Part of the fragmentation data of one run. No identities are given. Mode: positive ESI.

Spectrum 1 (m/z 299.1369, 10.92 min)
strong (>30%): 271.251
medium (5-30%): 226.161 239.167 240.201 254.228 255.235 257.220 272.216 282.212 284.209

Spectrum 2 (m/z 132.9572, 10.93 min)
strong (>30%): 88.956 101.029 105.111
medium (5-30%): 87.071 88.074
weak (<5%): 86.118

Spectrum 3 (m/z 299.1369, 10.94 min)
strong (>30%): 271.253
medium (5-30%): 226.181 239.201 240.200 254.226 255.238 257.214 272.248 282.219 284.254

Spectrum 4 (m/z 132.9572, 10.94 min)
strong (>30%): 89.001 101.040 105.098
weak (<5%): 88.114 93.052

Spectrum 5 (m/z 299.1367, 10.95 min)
strong (>30%): 271.205
medium (5-30%): 226.122 239.153 240.158 254.164 255.200 257.199 272.186 282.176 284.172

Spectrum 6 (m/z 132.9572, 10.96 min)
strong (>30%): 88.969 101.018 105.082
weak (<5%): 87.083 88.112 91.080

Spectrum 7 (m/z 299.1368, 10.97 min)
strong (>30%): 271.201
medium (5-30%): 226.151 239.194 240.199 254.187 255.208 257.169 272.174 282.202 284.176

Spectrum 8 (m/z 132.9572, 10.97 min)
strong (>30%): 88.963 100.999 105.092
medium (5-30%): 87.114
weak (<5%): 93.116

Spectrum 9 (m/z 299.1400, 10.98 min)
strong (>30%): 271.223
medium (5-30%): 226.177 239.169 240.161 254.172 255.216 257.210 272.220 282.170 284.161

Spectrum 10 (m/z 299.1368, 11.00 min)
strong (>30%): 271.200
medium (5-30%): 226.150 239.143 240.149 254.190 255.192 257.180 272.195 282.208 284.176

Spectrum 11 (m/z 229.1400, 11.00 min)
strong (>30%): 129.026 147.105 211.096
medium (5-30%): 111.134 151.122 187.133 193.102 197.163 201.122 212.179

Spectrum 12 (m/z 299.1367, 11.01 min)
strong (>30%): 271.201 284.193
medium (5-30%): 226.150 239.166 240.173 254.159 255.207 257.194 272.196 282.158

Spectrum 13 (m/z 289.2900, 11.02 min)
strong (>30%): 106.136
medium (5-30%): 88.117 107.110
weak (<5%): 89.099

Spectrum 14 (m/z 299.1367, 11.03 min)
strong (>30%): 271.210
medium (5-30%): 226.147 239.143 240.160 254.196 255.217 257.194 272.201 282.175 284.177

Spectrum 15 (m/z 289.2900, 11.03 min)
strong (>30%): 106.108
medium (5-30%): 88.098 107.091 270.321 271.333
weak (<5%): 89.094

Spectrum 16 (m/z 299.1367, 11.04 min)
strong (>30%): 271.170
medium (5-30%): 226.152 239.146 240.161 254.181 255.191 257.176 272.193 282.183 284.176

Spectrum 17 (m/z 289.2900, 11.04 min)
strong (>30%): 106.140
medium (5-30%): 107.119

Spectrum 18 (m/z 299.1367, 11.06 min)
strong (>30%): 271.220
medium (5-30%): 226.165 239.170 240.200 254.197 255.235 257.205 272.216 282.199 284.219

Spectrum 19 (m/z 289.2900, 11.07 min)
strong (>30%): 106.141 270.371
medium (5-30%): 88.148 102.174 244.342 271.365
weak (<5%): 107.142

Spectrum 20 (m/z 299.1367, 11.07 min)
strong (>30%): 271.211
medium (5-30%): 226.161 239.158 240.178 254.189 255.236 257.183 272.189 282.190 284.187

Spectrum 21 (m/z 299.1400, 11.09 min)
strong (>30%): 271.216
medium (5-30%): 226.134 239.138 240.161 254.190 255.203 257.157 281.230 282.184 284.188

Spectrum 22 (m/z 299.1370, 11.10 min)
strong (>30%): 271.182
medium (5-30%): 226.153 239.148 240.138 254.180 255.209 257.153 281.197 282.179 284.178

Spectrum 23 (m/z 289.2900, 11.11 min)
strong (>30%): 106.140
medium (5-30%): 102.137 107.123 244.303
weak (<5%): 89.092 226.277

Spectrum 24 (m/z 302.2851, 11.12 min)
strong (>30%): 132.106 201.157 202.142 285.253
medium (5-30%): 104.128 131.107 173.117 183.149 228.235 246.255

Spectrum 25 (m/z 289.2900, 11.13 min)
strong (>30%): 88.097 106.126 271.315
medium (5-30%): 102.137 107.108
weak (<5%): 89.084 245.259

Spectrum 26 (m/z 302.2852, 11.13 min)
strong (>30%): 132.117 201.169 202.183 285.236
medium (5-30%): 104.092 131.115 173.139 183.166 228.254 246.253

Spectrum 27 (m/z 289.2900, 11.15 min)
strong (>30%): 106.117
medium (5-30%): 107.123

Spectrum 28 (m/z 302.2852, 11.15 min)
strong (>30%): 132.121 201.204 202.190 285.259
medium (5-30%): 103.108 104.096 131.151 158.179 183.173 246.278

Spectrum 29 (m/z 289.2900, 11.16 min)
strong (>30%): 88.102 106.123 271.312
medium (5-30%): 102.137 107.122
weak (<5%): 89.088

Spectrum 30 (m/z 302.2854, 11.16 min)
strong (>30%): 132.085 201.143 202.142 285.214
medium (5-30%): 104.088 131.104 158.161 173.137 183.144 246.270

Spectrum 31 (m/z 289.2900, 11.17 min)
strong (>30%): 107.109
medium (5-30%): 89.120 272.286
weak (<5%): 215.187 227.288 257.149

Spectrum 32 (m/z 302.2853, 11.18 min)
strong (>30%): 104.111 132.105 201.165 202.153 285.261
medium (5-30%): 131.105 173.149 183.142 246.284 284.351

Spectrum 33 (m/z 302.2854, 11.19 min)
strong (>30%): 132.122 201.176 202.175 285.293
medium (5-30%): 104.097 131.124 158.171 173.161 183.193 246.305

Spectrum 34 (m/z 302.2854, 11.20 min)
strong (>30%): 132.135 201.175 202.188 285.274
medium (5-30%): 103.128 104.101 131.154 173.178 183.188 246.283

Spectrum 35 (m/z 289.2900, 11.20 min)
strong (>30%): 88.105 106.127
medium (5-30%): 102.123 107.118 271.341

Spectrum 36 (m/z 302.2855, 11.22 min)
strong (>30%): 104.110 132.093 201.171 202.140 285.263
medium (5-30%): 131.129 158.152 173.092 183.180 246.275

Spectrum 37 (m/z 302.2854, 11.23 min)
strong (>30%): 132.095 201.174 202.148 285.238
medium (5-30%): 104.083 131.117 173.155 183.117 246.248 284.336

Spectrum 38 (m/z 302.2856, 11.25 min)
strong (>30%): 132.107 201.170 202.183 285.277
medium (5-30%): 104.118 131.139 158.177 173.172 183.154 246.307

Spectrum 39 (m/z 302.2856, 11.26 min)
strong (>30%): 132.107 201.162 202.179 285.267
medium (5-30%): 104.092 131.122 173.146 183.134 246.260 284.353

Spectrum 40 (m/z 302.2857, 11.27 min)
strong (>30%): 104.073 132.137 201.164 202.143 285.231
medium (5-30%): 131.135 158.152 173.138 183.147 246.250

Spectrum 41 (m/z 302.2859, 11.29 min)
strong (>30%): 132.125 201.186 202.159
medium (5-30%): 104.123 131.148 158.177 173.132 183.213 246.293 285.284

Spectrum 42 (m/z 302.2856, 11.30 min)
strong (>30%): 104.094 132.119 201.158 202.139
medium (5-30%): 131.111 158.118 173.121 183.149 246.281 285.245

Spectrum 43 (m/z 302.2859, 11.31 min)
strong (>30%): 104.107 132.094 201.142 202.157
medium (5-30%): 103.122 131.134 173.150 183.159 246.272 285.265

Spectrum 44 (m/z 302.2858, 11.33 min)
strong (>30%): 104.083 132.088 201.162 202.127
medium (5-30%): 103.104 131.130 173.090 183.108 246.257 285.223

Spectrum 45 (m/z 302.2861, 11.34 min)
strong (>30%): 104.079 132.109 201.140 202.138
medium (5-30%): 131.119 158.147 173.134 183.130 246.284 285.237

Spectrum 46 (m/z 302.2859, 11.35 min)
strong (>30%): 104.117 132.118 201.148 202.146
medium (5-30%): 103.127 131.123 158.172 183.154 246.294 285.301

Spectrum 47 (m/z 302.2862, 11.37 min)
strong (>30%): 104.106 132.124 201.158 202.159
medium (5-30%): 103.129 131.121 158.171 176.150 183.163 246.260

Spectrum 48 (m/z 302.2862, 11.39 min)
strong (>30%): 104.095 132.114 201.143 202.139
medium (5-30%): 103.101 131.115 158.153 183.156 246.269 284.334

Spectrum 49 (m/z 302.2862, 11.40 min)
strong (>30%): 104.095 132.088 201.128 202.130
medium (5-30%): 103.084 131.140 158.123 183.118 246.277 284.344

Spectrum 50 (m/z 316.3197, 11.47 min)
strong (>30%): 106.140
medium (5-30%): 146.116
weak (<5%): 216.222 228.250 271.231

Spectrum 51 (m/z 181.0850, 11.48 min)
strong (>30%): 139.100 153.078 163.085
medium (5-30%): 93.122 95.112 107.121 121.096 135.106 149.122
weak (<5%): 79.087

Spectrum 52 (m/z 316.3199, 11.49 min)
strong (>30%): 106.132 299.363
medium (5-30%): 102.104 146.098 158.174 215.239 216.241 271.168 273.141 284.244

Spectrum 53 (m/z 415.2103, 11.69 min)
strong (>30%): 119.128 295.220 339.345 340.380
medium (5-30%): 133.097 277.157 321.369 322.362 396.472 397.371

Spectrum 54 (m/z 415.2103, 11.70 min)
strong (>30%): 119.120 295.165 339.374 340.365
medium (5-30%): 133.054 321.330 322.327 359.204 396.466 397.363

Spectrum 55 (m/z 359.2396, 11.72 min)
strong (>30%): 299.199 327.205 341.298
medium (5-30%): 185.074 209.038 303.378 313.325 315.301 317.239 323.391

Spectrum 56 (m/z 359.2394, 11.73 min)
strong (>30%): 299.059 327.251 341.351
medium (5-30%): 167.057 185.109 303.309 313.303 315.285 323.353 331.208

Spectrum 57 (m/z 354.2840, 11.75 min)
strong (>30%): 175.145
medium (5-30%): 337.366

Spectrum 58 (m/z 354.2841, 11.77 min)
strong (>30%): 103.125 175.100
medium (5-30%): 336.416 337.340

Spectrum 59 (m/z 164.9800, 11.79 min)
strong (>30%): 132.995
medium (5-30%): 135.038 137.171 147.164
weak (<5%): 121.163 123.118 136.175

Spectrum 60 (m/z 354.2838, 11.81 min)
strong (>30%): 103.123 175.110
medium (5-30%): 337.341

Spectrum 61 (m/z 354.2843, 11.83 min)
strong (>30%): 103.124 175.107
medium (5-30%): 337.317

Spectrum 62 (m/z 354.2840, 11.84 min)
strong (>30%): 103.113 175.089
medium (5-30%): 337.339

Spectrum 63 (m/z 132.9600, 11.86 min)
strong (>30%): 88.960 101.022
medium (5-30%): 87.089 105.048
weak (<5%): 90.023 91.081

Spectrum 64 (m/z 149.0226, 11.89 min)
strong (>30%): 117.027 121.081
medium (5-30%): 85.014 105.113 118.987 131.161
weak (<5%): 81.114 130.156

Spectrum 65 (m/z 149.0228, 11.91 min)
strong (>30%): 116.991 121.055
medium (5-30%): 118.996 131.159
weak (<5%): 105.119 145.140

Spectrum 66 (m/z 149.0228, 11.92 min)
strong (>30%): 116.996 121.074
medium (5-30%): 93.086 105.058 119.000 131.089

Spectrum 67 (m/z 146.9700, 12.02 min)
strong (>30%): 105.084 114.995 116.990 119.096
medium (5-30%): 91.111 129.011 130.171 133.052
weak (<5%): 79.110 116.142

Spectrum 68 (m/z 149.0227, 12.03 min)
strong (>30%): 117.030 119.003 121.085
weak (<5%): 85.088 145.027

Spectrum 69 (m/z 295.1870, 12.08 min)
strong (>30%): 183.060 232.932 277.253
medium (5-30%): 223.107 259.303 263.260 265.212 267.201
weak (<5%): 218.951 264.250

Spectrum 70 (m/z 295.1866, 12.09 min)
strong (>30%): 183.076 232.901 277.304
medium (5-30%): 264.305 265.175
weak (<5%): 163.136 179.227 245.210 267.286 278.307

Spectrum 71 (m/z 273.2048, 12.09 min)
strong (>30%): 143.079 161.083
medium (5-30%): 129.100 241.191
weak (<5%): 111.131

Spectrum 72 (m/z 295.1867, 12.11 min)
strong (>30%): 183.021 232.867 277.284
medium (5-30%): 223.128 233.944 251.065 259.291 263.307 265.114
weak (<5%): 249.302

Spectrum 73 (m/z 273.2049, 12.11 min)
strong (>30%): 143.064 161.038
medium (5-30%): 129.044 241.146

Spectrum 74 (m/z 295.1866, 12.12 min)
strong (>30%): 183.053 232.879 277.303
medium (5-30%): 165.155 252.263 263.263 264.872
weak (<5%): 222.896 234.031 267.104

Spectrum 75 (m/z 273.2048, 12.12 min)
strong (>30%): 143.088 161.087
medium (5-30%): 129.084 241.196
weak (<5%): 111.071

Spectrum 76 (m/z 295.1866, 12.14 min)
strong (>30%): 183.033 232.845 277.300
medium (5-30%): 237.236 251.052 252.254 259.304 263.280 265.044 280.229

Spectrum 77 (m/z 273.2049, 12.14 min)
strong (>30%): 143.046 161.055
medium (5-30%): 129.063 241.184
weak (<5%): 111.108

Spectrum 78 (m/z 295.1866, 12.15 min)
strong (>30%): 183.085 232.927 277.299
medium (5-30%): 233.938 251.120 265.241
weak (<5%): 218.948 235.050 266.292 280.137

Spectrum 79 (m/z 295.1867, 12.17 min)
strong (>30%): 183.061 232.884 277.269
medium (5-30%): 251.165 263.160
weak (<5%): 218.969 234.005 267.149 279.179

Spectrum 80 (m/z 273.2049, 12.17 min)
strong (>30%): 143.065 161.103
medium (5-30%): 129.030 241.182
weak (<5%): 228.145

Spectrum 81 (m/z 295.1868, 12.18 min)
strong (>30%): 183.128 232.913 277.279
medium (5-30%): 233.939 251.086 263.253 264.259 265.054
weak (<5%): 218.859 259.217

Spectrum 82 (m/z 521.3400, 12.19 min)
strong (>30%): 502.520 503.377
medium (5-30%): 504.236
weak (<5%): 258.320

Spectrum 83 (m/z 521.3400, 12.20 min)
strong (>30%): 502.559 503.376
weak (<5%): 185.187 504.195

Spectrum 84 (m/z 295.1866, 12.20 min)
strong (>30%): 183.042 232.890 277.295
medium (5-30%): 251.094 252.201 263.230 264.257 265.148 267.273
weak (<5%): 233.924

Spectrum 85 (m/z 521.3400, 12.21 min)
strong (>30%): 502.676
medium (5-30%): 503.381
weak (<5%): 185.154

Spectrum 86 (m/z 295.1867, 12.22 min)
strong (>30%): 183.007 232.891
medium (5-30%): 251.044 263.258 264.271 265.049 277.318
weak (<5%): 218.910 266.232 267.195

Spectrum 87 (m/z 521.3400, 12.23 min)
strong (>30%): 503.416
medium (5-30%): 185.206
weak (<5%): 504.343

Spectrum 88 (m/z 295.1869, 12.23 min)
strong (>30%): 183.095 232.884
medium (5-30%): 237.160 251.100 262.222 263.288 265.154 266.296 267.279 278.323

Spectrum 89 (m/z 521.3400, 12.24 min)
strong (>30%): 503.505
medium (5-30%): 504.242

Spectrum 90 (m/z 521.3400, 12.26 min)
strong (>30%): 502.669 503.590
weak (<5%): 185.186

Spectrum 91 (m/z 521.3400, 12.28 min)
strong (>30%): 503.490
medium (5-30%): 185.187
weak (<5%): 504.219

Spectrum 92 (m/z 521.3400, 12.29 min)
strong (>30%): 502.610 503.499
weak (<5%): 185.196 504.213

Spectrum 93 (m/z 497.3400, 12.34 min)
strong (>30%): 478.727 479.562

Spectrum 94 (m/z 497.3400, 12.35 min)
strong (>30%): 479.518
medium (5-30%): 185.126

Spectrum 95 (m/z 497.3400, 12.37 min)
strong (>30%): 478.689 479.569
weak (<5%): 185.138

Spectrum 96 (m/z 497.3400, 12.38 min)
strong (>30%): 184.081 479.335
medium (5-30%): 185.058
weak (<5%): 479.990

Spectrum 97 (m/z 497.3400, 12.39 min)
strong (>30%): 184.082 478.405 479.375
medium (5-30%): 185.058

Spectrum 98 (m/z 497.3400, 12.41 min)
strong (>30%): 184.095 479.419
medium (5-30%): 185.078

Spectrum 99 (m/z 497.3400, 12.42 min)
strong (>30%): 478.673
medium (5-30%): 479.401

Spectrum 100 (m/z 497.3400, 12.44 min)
strong (>30%): 184.080 478.412 479.378
medium (5-30%): 185.076

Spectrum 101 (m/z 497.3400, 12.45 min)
strong (>30%): 184.061 478.390 479.338
medium (5-30%): 185.043
weak (<5%): 479.953

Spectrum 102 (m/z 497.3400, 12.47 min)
strong (>30%): 479.327
medium (5-30%): 185.056
weak (<5%): 480.014

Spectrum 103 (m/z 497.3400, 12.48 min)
strong (>30%): 184.087 479.410
medium (5-30%): 185.078

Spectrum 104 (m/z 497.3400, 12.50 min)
strong (>30%): 478.666
medium (5-30%): 479.421

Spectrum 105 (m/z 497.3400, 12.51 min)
strong (>30%): 478.664 479.427
weak (<5%): 185.099

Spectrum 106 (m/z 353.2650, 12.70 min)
strong (>30%): 293.161 309.183 310.353 321.382 322.962 324.897 335.376
medium (5-30%): 296.850 307.194 341.108

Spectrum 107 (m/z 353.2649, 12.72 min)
strong (>30%): 293.106 306.957 308.336 309.095 321.393 323.016 325.074 335.391 336.407 353.260

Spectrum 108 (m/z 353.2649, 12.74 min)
strong (>30%): 293.057 309.318 321.344 323.190 325.143
medium (5-30%): 297.270 311.166 316.284 333.332 341.033

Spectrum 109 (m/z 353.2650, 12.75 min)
strong (>30%): 293.102 307.293 308.217 309.118 320.256 321.366 323.134 324.003 325.175 335.282

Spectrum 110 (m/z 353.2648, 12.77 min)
strong (>30%): 293.017 308.376 309.270 320.344 321.369 323.024 325.149 335.350
medium (5-30%): 311.203 341.106

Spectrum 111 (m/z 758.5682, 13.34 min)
strong (>30%): 478.375 496.351 497.346 502.335
medium (5-30%): 479.334 503.334 520.317 521.280 575.488 576.488

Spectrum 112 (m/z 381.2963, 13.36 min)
strong (>30%): 269.116 293.272 321.212 325.134 334.342 336.314 349.340 363.392 372.098
medium (5-30%): 351.157

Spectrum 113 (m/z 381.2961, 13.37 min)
strong (>30%): 269.101 321.320 325.364 335.360 336.346 349.207 363.345 372.029
medium (5-30%): 337.226 350.957

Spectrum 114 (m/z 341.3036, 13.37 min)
strong (>30%): 123.142 137.171 151.167
medium (5-30%): 103.121 125.145 187.186 193.215 201.216 309.322 323.218

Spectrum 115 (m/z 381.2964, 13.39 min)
strong (>30%): 336.254 337.359 349.303 363.381
medium (5-30%): 199.042 269.100 317.317 319.192 323.332 325.269

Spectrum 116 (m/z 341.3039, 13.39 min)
strong (>30%): 123.153 137.167 151.186
medium (5-30%): 125.168 135.141 163.159 187.155 215.234 229.292 309.346

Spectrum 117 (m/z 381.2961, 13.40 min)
strong (>30%): 269.063 321.335 325.259 335.326 336.359 337.318 349.255 363.383
medium (5-30%): 213.178 372.322

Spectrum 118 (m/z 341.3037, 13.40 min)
strong (>30%): 109.132 111.134 123.131 137.135 249.298 267.292
medium (5-30%): 151.162 165.161 187.159 201.175

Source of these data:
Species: Homo sapiens
MS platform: LTQ Orbitrap Velos (Thermo Scientific)
Run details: material: maternal plasma
Dataset: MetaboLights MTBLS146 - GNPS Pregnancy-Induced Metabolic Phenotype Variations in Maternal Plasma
